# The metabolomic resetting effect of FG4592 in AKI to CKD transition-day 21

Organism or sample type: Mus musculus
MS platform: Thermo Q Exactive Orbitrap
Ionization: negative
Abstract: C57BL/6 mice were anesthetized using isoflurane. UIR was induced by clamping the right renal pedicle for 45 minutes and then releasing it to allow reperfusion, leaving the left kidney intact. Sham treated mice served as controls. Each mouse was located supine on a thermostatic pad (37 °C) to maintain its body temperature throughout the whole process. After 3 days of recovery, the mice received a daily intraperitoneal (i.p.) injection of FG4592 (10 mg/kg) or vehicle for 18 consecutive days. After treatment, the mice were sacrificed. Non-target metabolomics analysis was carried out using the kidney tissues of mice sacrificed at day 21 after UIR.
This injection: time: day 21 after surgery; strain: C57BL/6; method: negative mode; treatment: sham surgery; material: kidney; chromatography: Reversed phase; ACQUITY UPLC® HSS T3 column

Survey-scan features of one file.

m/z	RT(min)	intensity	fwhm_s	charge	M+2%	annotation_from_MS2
116.070	1.80	9.3e6	4	1	-
142.997	1.80	4.3e6	6	1	-	C5H3O5-
230.052	1.80	3.7e6	4	-	-
173.008	1.80	2.9e6	4	1	-
182.093	1.80	2.0e6	4	-	-	C8H12N3O2-
112.039	1.80	1.8e6	6	-	-
139.050	1.80	1.2e6	6	-	-	C6H7N2O2-
196.108	1.82	1.3e7	9	-	-	C9H14N3O2-
137.034	1.82	4.7e6	4	1	-	C6H5N2O2-
226.996	1.82	3.5e6	6	1	36
132.011	1.82	3.1e6	6	1	-
155.045	1.82	2.9e6	6	-	-	C6H7N2O3-
159.978	1.82	2.0e6	12	-	-
109.039	1.82	1.8e6	9	-	-	C5H5N2O-
187.108	1.82	1.7e6	4	-	-
247.130	1.82	1.6e6	4	-	-
190.071	1.82	1.3e6	7	-	-	C7H12NO5-
208.985	1.82	9.9e5	7	-	-
346.056	1.84	1.3e7	7	1	2	C10H13N5O7P-
89.023	1.84	5.2e6	7	-	-
134.893	1.87	1.3e6	12	-	-
128.034	1.95	2.6e6	27	-	-	C5H6NO3-
187.108	1.97	9.4e5	5	-	-
158.977	2.00	2.0e7	25	1	15
130.982	2.00	4.3e6	52	1	15
201.135	2.00	2.7e6	7	1	-	C8H17N4O2-
116.927	2.00	1.9e6	12	-	-
272.959	2.01	2.2e6	16	1	28
159.978	2.04	2.3e6	11	-	-
283.069	2.04	1.6e6	3	-	-
115.919	2.06	1.4e6	16	-	-
283.130	2.06	3.4e6	3	-	-
188.092	2.06	2.2e6	4	1	-	C8H14NO4-
135.030	2.09	1.4e8	4	1	-
151.025	2.09	9.0e7	5	1	1
218.103	2.09	7.2e7	5	-	-	C9H16NO5-
111.019	2.09	2.2e7	4	1	-
180.066	2.09	1.8e7	5	-	-
148.043	2.09	1.4e7	3	1	10
261.146	2.09	7.3e6	4	-	-
201.124	2.09	4.7e6	4	-	-	C9H17N2O3-
180.102	2.09	4.7e6	4	1	-
262.024	2.09	2.4e6	5	1	-
242.078	2.09	1.9e6	5	-	-
230.095	2.09	1.9e6	4	-	-
294.047	2.09	1.8e6	4	-	-
203.005	2.09	1.4e6	5	-	-
239.077	2.09	1.3e6	5	-	-
249.012	2.09	9.6e5	4	-	-
243.062	2.11	2.4e7	6	1	2
279.039	2.11	2.2e7	6	-	-
281.036	2.11	7.2e6	6	-	-
289.068	2.11	6.3e6	4	-	-
306.058	2.11	1.9e6	6	-	-
327.024	2.11	9.9e5	6	-	-
369.099	2.13	1.3e6	6	-	-
130.086	2.16	1.3e7	6	1	1
89.023	2.20	4.9e6	18	1	-
103.039	2.20	1.8e6	6	-	-
158.977	2.21	1.9e7	24	1	-
101.023	2.21	9.7e5	7	-	-	C4H5O3-
89.023	2.24	4.2e6	2	-	-
116.927	2.24	2.6e6	25	-	-
159.978	2.28	2.0e6	6	-	-
89.023	2.35	4.3e6	8	-	-
103.039	2.41	1.8e6	17	-	-	C4H7O3-
159.978	2.41	1.7e6	8	-	-
134.893	2.41	9.6e5	5	-	-
130.086	2.42	1.4e6	3	-	-
89.023	2.46	3.5e6	1	-	-
134.893	2.51	9.8e5	4	-	-
159.978	2.53	1.4e6	4	1	-
134.893	2.54	9.9e5	1	-	-
130.982	2.62	2.4e6	44	-	-
128.034	2.62	2.0e6	7	-	-
160.975	2.62	1.6e6	4	-	-
159.978	2.64	1.3e6	4	-	-
130.086	2.66	1.1e6	3	-	-
134.893	2.66	1.1e6	9	-	-
158.977	2.69	1.0e7	7	-	-
116.927	2.69	2.0e6	29	-	-
160.975	2.69	1.5e6	37	-	-
130.086	2.69	1.2e6	7	-	-
134.893	2.69	1.1e6	7	-	-
159.978	2.71	1.3e6	19	-	-
89.023	2.72	3.3e6	3	-	-
158.977	2.80	9.2e6	1	-	-
130.086	2.82	1.2e6	3	-	-
89.023	2.86	3.1e6	1	-	-
134.893	2.86	1.1e6	4	-	-
130.086	2.89	1.2e6	3	-	-
158.977	2.91	8.3e6	3	-	-
134.893	2.94	1.1e6	5	-	-
158.977	2.95	8.2e6	3	-	-
89.023	2.95	3.4e6	10	-	-
134.893	2.99	9.7e5	9	-	-
180.066	3.03	3.6e6	4	-	-
89.023	3.05	2.9e6	3	-	-
158.977	3.07	7.3e6	10	1	-
151.025	3.12	1.6e7	4	1	1
